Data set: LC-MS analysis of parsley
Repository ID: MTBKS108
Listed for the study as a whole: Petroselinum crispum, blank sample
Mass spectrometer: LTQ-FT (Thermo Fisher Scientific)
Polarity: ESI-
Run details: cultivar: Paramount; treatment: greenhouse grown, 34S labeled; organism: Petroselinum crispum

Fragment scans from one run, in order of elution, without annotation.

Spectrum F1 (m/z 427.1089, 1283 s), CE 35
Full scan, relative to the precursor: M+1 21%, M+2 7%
409.1121=36
383.1889=100
381.1306=9
365.0730=4
351.2150=5
343.3345=5
340.9196=7
339.1025=5
336.8744=6
329.1313=4
323.0725=52
279.2006=3
265.2060=4
185.0495=4

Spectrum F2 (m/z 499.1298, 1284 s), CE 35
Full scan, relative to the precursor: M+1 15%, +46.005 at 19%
480.9918=100
455.4314=38
453.3013=22
451.9734=28
437.0594=52
427.0276=13
406.0872=16
395.0118=77
379.0873=12
365.6553=61
355.1636=34
340.4224=14
337.1838=13
203.1002=78

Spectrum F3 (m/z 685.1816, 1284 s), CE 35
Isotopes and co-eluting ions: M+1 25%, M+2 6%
668.2375=100
667.3206=38
626.1718=21
625.1368=3
582.1717=16
581.1067=11
539.9851=8
522.1932=50
521.1761=8
493.9889=3
363.9502=4
363.1630=11
345.0891=5
321.3719=6

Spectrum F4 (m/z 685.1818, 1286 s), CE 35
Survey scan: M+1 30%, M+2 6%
667.1434=100
655.0759=1
640.9977=2
625.2125=22
581.1057=21
539.1572=7
527.1934=1
521.2460=18
479.1974=3
362.9854=5
344.9554=6
321.1098=6
303.0703=8
217.1219=2

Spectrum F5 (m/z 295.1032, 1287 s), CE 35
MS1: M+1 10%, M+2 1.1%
278.1606=4
252.0228=4
212.0262=4
161.0352=4
134.0398=83
132.9742=100
119.0535=6
116.0137=10
115.0895=17
113.8650=3
113.0563=5
100.9506=10
90.0225=3
88.9768=6

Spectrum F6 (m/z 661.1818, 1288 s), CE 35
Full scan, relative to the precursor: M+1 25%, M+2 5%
644.2081=44
630.2615=100
629.4812=16
620.3242=18
602.2134=17
586.2637=31
568.2211=11
540.1485=9
514.1065=12
513.1683=6
472.2911=64
471.1911=26
454.0076=6
436.2856=5

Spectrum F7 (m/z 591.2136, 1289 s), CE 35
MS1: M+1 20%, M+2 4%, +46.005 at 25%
573.3960=1
546.7943=2
295.2105=100

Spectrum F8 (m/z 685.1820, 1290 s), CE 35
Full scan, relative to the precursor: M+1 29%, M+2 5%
667.1239=100
625.2377=23
581.1866=19
539.1384=9
537.4393=2
521.1017=18
363.2108=2
345.3517=3
344.7443=3
321.0480=7
303.1114=7
217.1527=2

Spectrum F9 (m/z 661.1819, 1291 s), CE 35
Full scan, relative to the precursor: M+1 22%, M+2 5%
644.2200=35
643.3093=14
630.3279=100
629.3989=29
620.2581=19
586.2372=41
585.3749=15
568.1062=12
540.1306=13
526.0959=9
514.1895=17
513.1373=10
472.1825=54
471.2496=53

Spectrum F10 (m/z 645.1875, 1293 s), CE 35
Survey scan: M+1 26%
613.1281=3
603.2696=10
585.2664=100
567.3001=33
549.1107=3
525.2704=2
513.2912=45
507.2786=3
471.3978=6
463.3234=3
453.2369=10
435.0396=4
377.2418=4
349.0731=5

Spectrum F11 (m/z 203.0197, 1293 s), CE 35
185.0800=20
159.0713=24
158.1564=6
157.1067=4
156.0899=20
141.0487=67
129.0284=11
115.0306=37
112.9013=5
98.9744=4
96.9027=100
86.9381=11
78.8728=6
68.9624=39

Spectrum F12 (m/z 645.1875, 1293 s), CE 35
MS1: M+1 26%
615.0774=56
605.2119=87
603.1987=6
587.1929=100
573.4713=4
569.3519=16
503.1564=12
455.0509=10
443.3361=4
415.2117=28
397.2589=20
379.1584=15
265.0333=17
205.1178=4
